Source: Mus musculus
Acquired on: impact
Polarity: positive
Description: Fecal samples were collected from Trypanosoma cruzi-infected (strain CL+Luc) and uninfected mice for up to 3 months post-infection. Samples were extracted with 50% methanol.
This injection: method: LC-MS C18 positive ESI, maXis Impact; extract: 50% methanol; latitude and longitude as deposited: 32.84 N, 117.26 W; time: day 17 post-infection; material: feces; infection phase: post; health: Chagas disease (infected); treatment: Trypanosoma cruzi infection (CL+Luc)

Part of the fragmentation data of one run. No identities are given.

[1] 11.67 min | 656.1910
strong (>30%): 656.1921
weak (<5%): 447.2938 496.3293 431.2873 439.2809 467.3099 453.2891 446.2846 395.2601 541.3537

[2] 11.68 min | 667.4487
strong (>30%): 667.4485
medium (5-30%): 525.3527 438.2903 496.3311 467.3151 226.9567 496.8347 117.0970 554.3704 583.3976

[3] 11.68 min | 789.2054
strong (>30%): 789.2093
weak (<5%): 740.5086 504.3289 417.2673 447.2923 533.3514 496.3321 117.0973 740.1765 679.4624

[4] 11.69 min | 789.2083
strong (>30%): 789.2096
medium (5-30%): 475.3083 117.0973
weak (<5%): 438.2894 533.3505 447.2948 467.3123 446.2886 504.3312 740.5080

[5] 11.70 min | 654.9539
strong (>30%): 652.4344 117.0969 652.6849 467.3118 540.3557 496.3318 447.2922 512.3328 439.2778 175.1368

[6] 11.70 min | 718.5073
strong (>30%): 467.3121 447.2950 438.2915 496.3331 117.0978 505.3368 409.2706 621.4219 679.4626 563.3789

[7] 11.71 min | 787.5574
strong (>30%): 117.0974 475.3092 157.1266 533.3519 621.4172 467.3115 737.5042 505.3357 562.3699 740.5079

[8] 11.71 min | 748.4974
strong (>30%): 725.8344 725.5003 726.1702 726.5043 745.1817
medium (5-30%): 745.5156 744.8437 726.8385 745.8467 746.1821

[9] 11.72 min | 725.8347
strong (>30%): 725.8345
medium (5-30%): 438.2909 467.3114 447.2951 409.2701 496.3322 679.4603
weak (<5%): 525.3538 505.3364 621.4197

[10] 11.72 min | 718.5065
strong (>30%): 447.2944 467.3127 409.2704 438.2904 505.3365 679.4611 563.3773 389.2539 496.3348 621.4183

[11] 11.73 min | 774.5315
strong (>30%): 774.5326
medium (5-30%): 725.8358 725.4988 726.1673
weak (<5%): 482.3173 117.0967 409.2672 453.2970 467.3127 438.2882

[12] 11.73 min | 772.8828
strong (>30%): 725.8336 725.4992 726.1694 769.8615 175.1377 770.2029 511.3383 767.5124 438.2906 424.2730

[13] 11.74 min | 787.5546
strong (>30%): 475.3076 117.0971 504.3314 446.2873 447.2952 563.3779 438.2901 533.3492 175.1378 679.4679

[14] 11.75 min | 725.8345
strong (>30%): 725.8345
medium (5-30%): 496.3325 438.2912 467.3112 447.2955 409.2692 679.4617
weak (<5%): 525.3531 621.4200 505.3363

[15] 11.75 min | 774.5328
strong (>30%): 774.5331
medium (5-30%): 725.8338 725.5012
weak (<5%): 726.1671 117.0966 511.3374 424.2776 482.3181 438.2904 409.2702

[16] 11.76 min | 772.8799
strong (>30%): 725.8332 725.5007 726.1677 117.0976 482.3162 453.2957 726.5016 737.5012 467.3098 496.3327

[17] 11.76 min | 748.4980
strong (>30%): 725.8346 725.5000 726.1694 745.1805 744.8454 745.5141 726.5032
medium (5-30%): 745.8513 726.8374 746.1829

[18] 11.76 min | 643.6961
strong (>30%): 640.4160 641.4241 640.9129 641.9277 432.2731 555.3713 438.2846 453.2959 641.6867 547.3697

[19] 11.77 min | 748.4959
strong (>30%): 725.8342 745.1808 725.5005 726.1689 745.5172 744.8450 726.5051 745.8505
medium (5-30%): 746.1865 726.8369

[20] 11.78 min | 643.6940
strong (>30%): 640.4119 640.9164 641.4195 641.9322 117.0966 447.2934 496.3340 641.6822 583.3948 525.8558

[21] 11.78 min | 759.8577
strong (>30%): 759.8580
medium (5-30%): 740.5121 740.1744 740.8427 489.3234 496.3340 460.3026 518.3464
weak (<5%): 447.2967 117.0984

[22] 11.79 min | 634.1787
strong (>30%): 634.1791
medium (5-30%): 226.9560 158.9688 631.4050 630.9218 632.4108
weak (<5%): 631.1682 504.3353 630.6618 554.3740

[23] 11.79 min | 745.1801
strong (>30%): 745.1810 725.8352 725.5007 726.1690
medium (5-30%): 726.5035 741.5139 438.2930 496.3319 726.8393 741.8471

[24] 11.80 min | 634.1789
strong (>30%): 634.1789
medium (5-30%): 226.9559 158.9706 631.4048
weak (<5%): 632.4062 431.2766 554.3734 525.3498 447.2888 446.2956

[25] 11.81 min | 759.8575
strong (>30%): 759.8574
medium (5-30%): 740.5090 438.2914 740.1750 409.2712 496.3339 518.3481
weak (<5%): 460.3057 467.3115 402.2635

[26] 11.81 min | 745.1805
strong (>30%): 745.1818 725.8353 725.5001 726.1684
medium (5-30%): 741.5185 726.4996 409.2668 737.5038 438.2895 467.3110

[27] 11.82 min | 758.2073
strong (>30%): 755.1845 755.5193 117.0968 754.8517 740.5136 621.4177 737.5021 496.3350 175.1384 467.3107

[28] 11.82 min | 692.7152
strong (>30%): 692.7145
medium (5-30%): 689.4560 689.7148 689.2102 467.3083 133.0917 175.1380 548.3569 461.2927 511.3423

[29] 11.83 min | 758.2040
strong (>30%): 755.1877 467.3129 755.5174 489.3224 431.2827 117.0974 438.2891 447.2962 737.4995 547.3638

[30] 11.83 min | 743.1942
strong (>30%): 740.5102 740.1747 740.8446 741.1779
medium (5-30%): 725.8346 725.4986 741.5128 726.1681 438.2892 467.3101

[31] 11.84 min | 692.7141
strong (>30%): 692.7147
medium (5-30%): 689.4539 689.2074 496.3342 117.0959 689.7144 447.2881
weak (<5%): 99.0867 533.3556 526.3401

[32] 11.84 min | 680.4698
strong (>30%): 678.2048 678.4525 677.9536 677.4088 678.7033
medium (5-30%): 677.4561 678.9614 417.2682 117.0961 677.7134

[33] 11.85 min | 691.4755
strong (>30%): 689.4559 689.2070 691.4668 688.9611 117.0964 670.9520 446.2912 175.1366 689.7150 555.3700

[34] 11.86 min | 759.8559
strong (>30%): 759.8565
weak (<5%): 489.3212 431.2823 460.3030 467.3113 117.0975 438.2888 518.3467 373.2412 496.3302

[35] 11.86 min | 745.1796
strong (>30%): 745.1801
medium (5-30%): 725.8344 725.4989 726.1680 438.2911 467.3113 496.3322 525.3521 737.5012 409.2691

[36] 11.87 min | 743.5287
strong (>30%): 740.5074 740.8422 740.1745 725.4996 725.8339 741.1770
medium (5-30%): 726.1657 438.2900 467.3107 447.2943

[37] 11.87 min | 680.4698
strong (>30%): 678.2059 677.4106 678.4519 677.9548 678.7129 680.4645 678.9590
medium (5-30%): 496.3255 497.3267 447.2936

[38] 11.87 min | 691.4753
strong (>30%): 691.4780 117.0976 689.4531 689.2075 226.9560 688.9633 467.3106 554.3731 670.9542 468.2996

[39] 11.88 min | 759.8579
strong (>30%): 759.8588
medium (5-30%): 489.3255
weak (<5%): 460.3051 438.2918 431.2836 117.0976 467.3126 518.3460 496.3348 402.2626

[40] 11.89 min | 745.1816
strong (>30%): 745.1826
medium (5-30%): 725.8344 725.4995 438.2914 409.2697 496.3316 467.3108 737.5021 726.1682 447.2947

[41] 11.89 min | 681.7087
strong (>30%): 681.7094
medium (5-30%): 678.2083 678.4539 678.7077 591.3890 679.4559
weak (<5%): 606.4014 628.4127 453.2963 497.3322

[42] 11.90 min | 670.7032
strong (>30%): 670.7026 667.4484
medium (5-30%): 667.1967 667.7005 667.9542 533.3555
weak (<5%): 497.3232 417.2692 656.4438 446.2868

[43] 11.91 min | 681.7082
strong (>30%): 681.7096
medium (5-30%): 678.4504 438.2860
weak (<5%): 468.2980 417.2667 467.3092 679.4470 678.2116 569.3802 424.2730

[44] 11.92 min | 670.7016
strong (>30%): 670.7020
medium (5-30%): 667.4437 667.2007 667.7047
weak (<5%): 475.3087 667.7932 410.2625 431.2802 417.2689 668.4528

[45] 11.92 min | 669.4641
strong (>30%): 667.1984 666.9485 667.4498 666.4583 666.2094 667.6960 666.7089 226.9548
medium (5-30%): 667.9515 665.9520

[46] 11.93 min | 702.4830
strong (>30%): 226.9564 702.4769 682.2105 699.4646 525.3498 698.9510 682.4603 554.3781 117.0965 681.7103

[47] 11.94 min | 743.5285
strong (>30%): 467.3095 740.5059 447.2934 438.2903 409.2697 496.3320 737.5002 505.3339 679.4587 621.4169

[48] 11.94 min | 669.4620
strong (>30%): 666.4567 667.1971 666.9526 667.4459 666.2080 226.9552 665.9532 667.6968 666.7087
medium (5-30%): 519.3397

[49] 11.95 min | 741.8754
strong (>30%): 467.3114 438.2894 496.3324 525.3521 737.5020 409.2690 679.4611 447.2939 380.2482 505.3365

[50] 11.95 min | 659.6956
strong (>30%): 659.6948 656.1890
medium (5-30%): 656.4376 656.6882 656.9471 645.1895
weak (<5%): 468.3004 645.4282 555.3638 504.3263

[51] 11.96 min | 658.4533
strong (>30%): 656.1917 656.4418 655.9387 656.6912
medium (5-30%): 656.9404 409.2701 446.2890 482.3159 453.2983 562.3709

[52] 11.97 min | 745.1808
strong (>30%): 745.1814
medium (5-30%): 438.2906 467.3111 496.3333 409.2696 737.5035 679.4598 447.2936 525.3536 505.3366

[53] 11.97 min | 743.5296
strong (>30%): 438.2908 496.3317 409.2700 737.5017 467.3111 447.2940 525.3522 679.4609 505.3362 740.5018

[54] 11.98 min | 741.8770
strong (>30%): 467.3113 438.2901 409.2696 525.3525 737.5040 496.3309 447.2948 679.4597 389.2541 380.2483

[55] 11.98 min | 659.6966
strong (>30%): 659.6950
medium (5-30%): 656.1880 656.4416 656.6925
weak (<5%): 388.2482 562.3685 497.3237 482.3135 525.3579 526.3472

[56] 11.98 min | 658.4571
strong (>30%): 656.1920 656.4433 655.9423 656.6918
medium (5-30%): 656.9448 504.3261 482.3131 525.3589 424.2769 468.3056

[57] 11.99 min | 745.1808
strong (>30%): 745.1813
medium (5-30%): 467.3130 438.2904 496.3315 409.2694 679.4610 447.2951 737.5033 525.3529
weak (<5%): 505.3370

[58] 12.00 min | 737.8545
strong (>30%): 438.2907 505.3365 447.2957 409.2689 467.3104 389.2540 563.3780 496.3311 679.4604 621.4188

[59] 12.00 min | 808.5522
strong (>30%): 808.5529
medium (5-30%): 759.8572 759.5187
weak (<5%): 475.3090 760.1939 504.3301 117.0978 562.3696 533.3498 447.2944

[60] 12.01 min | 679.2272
strong (>30%): 677.4067 659.6971 496.3311 659.9457 659.4497 117.0977 467.3065
medium (5-30%): 525.3512 660.1948 409.2712

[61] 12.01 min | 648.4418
strong (>30%): 648.4406 645.4362 645.1866 644.9333 645.6859
medium (5-30%): 645.9385 646.4350 646.1915 431.2823 634.1815

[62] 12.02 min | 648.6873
strong (>30%): 648.6892 645.4334 645.1813
medium (5-30%): 645.6876 645.9351 646.4329 646.9371 644.9300 577.3701 504.3230

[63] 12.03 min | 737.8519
strong (>30%): 447.2950 438.2885 117.0967 467.3107 505.3366 389.2537 409.2689 175.1374 563.3761 496.3318

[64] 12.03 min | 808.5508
strong (>30%): 808.5540
weak (<5%): 760.1937 759.8542 759.5222 117.0979 504.3315 446.2850 591.3895 175.1378 496.3300

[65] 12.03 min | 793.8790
strong (>30%): 793.8779
medium (5-30%): 745.1832 744.8452 745.5143 453.2969 511.3391 525.3522 496.3315 774.5262 424.2739

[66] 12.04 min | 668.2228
strong (>30%): 666.4565 666.2043 665.9551 666.7047 525.3485 467.3115 496.3301 554.3776 226.9552
medium (5-30%): 389.2462

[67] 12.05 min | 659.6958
strong (>30%): 659.6956
medium (5-30%): 656.4406
weak (<5%): 511.3375 656.1956 554.3761 389.2539 447.2930 409.2700 525.3461 496.3381

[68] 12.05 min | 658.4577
strong (>30%): 655.9402 656.4429 656.1934 511.3363 453.2971 482.3192 446.2851 525.3536 117.0974 505.3304

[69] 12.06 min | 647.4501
strong (>30%): 645.1827 645.4331 645.6859 644.9356
medium (5-30%): 496.3360 645.9399 117.0960 525.3502 389.2540 482.3134

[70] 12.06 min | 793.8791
strong (>30%): 793.8800
medium (5-30%): 744.8510 745.1813 745.5156 117.0965 482.3178 424.2750 496.3356 737.5004
weak (<5%): 540.3597

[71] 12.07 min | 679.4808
strong (>30%): 659.6960 677.4101 659.9482 659.4526 496.3339 554.3750 467.3111 525.3506 583.3983 438.2898

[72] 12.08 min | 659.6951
strong (>30%): 659.6960
medium (5-30%): 496.3380
weak (<5%): 409.2697 438.2874 554.3713 431.2788 482.3185 117.0969 446.2882 467.3143

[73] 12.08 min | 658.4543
strong (>30%): 438.2903 175.1391 656.1940 655.9394 447.2912 656.4478 511.3384 525.3492 226.9532 496.3359

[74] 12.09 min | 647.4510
strong (>30%): 645.4336 645.1851 644.9357 645.6911
medium (5-30%): 117.0982 496.3290 432.2701 525.3574 518.3391 645.9379

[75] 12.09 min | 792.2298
strong (>30%): 745.1810 744.8464 453.2997 482.3199 745.5209 540.3591 117.0977 438.2912 467.3123 424.2748

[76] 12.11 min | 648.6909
strong (>30%): 648.6884
medium (5-30%): 645.1828 645.4381 646.4319 645.6882 409.2717
weak (<5%): 438.2887 117.0964 175.1368 467.3145

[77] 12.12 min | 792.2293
strong (>30%): 745.1844 117.0969 453.2936 744.8468 467.3096 157.1277 511.3351 482.3138 175.1368 447.2992

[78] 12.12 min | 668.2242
strong (>30%): 438.2873 666.2075 666.4579 583.3936 648.9451 666.7098 409.2730 525.3541 648.6848 621.4181

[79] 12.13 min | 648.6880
strong (>30%): 648.6896
medium (5-30%): 554.3726 646.4313 645.4367 496.3321 525.8590
weak (<5%): 175.1363 117.0975 525.3562 646.9283

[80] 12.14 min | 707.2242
strong (>30%): 707.2249 703.7206
medium (5-30%): 703.9754 704.4695 704.2191 704.9761 670.4512 692.9592 555.3670 417.2661

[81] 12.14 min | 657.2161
strong (>30%): 467.3061 117.0972 547.3658 554.3749 541.3452 409.2736 431.2802 525.3500 621.4228 438.2888

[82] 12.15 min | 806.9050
strong (>30%): 117.0975 467.3120 175.1378 438.2931 475.3090 447.2957 737.5024 795.5425 621.4174 157.1295

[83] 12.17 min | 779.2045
strong (>30%): 779.2049
medium (5-30%): 759.8544 117.0973 496.3332 759.5212 525.3538 175.1385 467.3116 460.3041 489.3240

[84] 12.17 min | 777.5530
strong (>30%): 774.5276 774.1976 774.8665 438.2911 117.0973 175.1374 431.2844 759.5204 759.8589 775.2003

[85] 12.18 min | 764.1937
strong (>30%): 764.1926 745.1835 744.8463 760.5267 745.5159
medium (5-30%): 760.8596 745.8502 496.3336 438.2901 760.1894
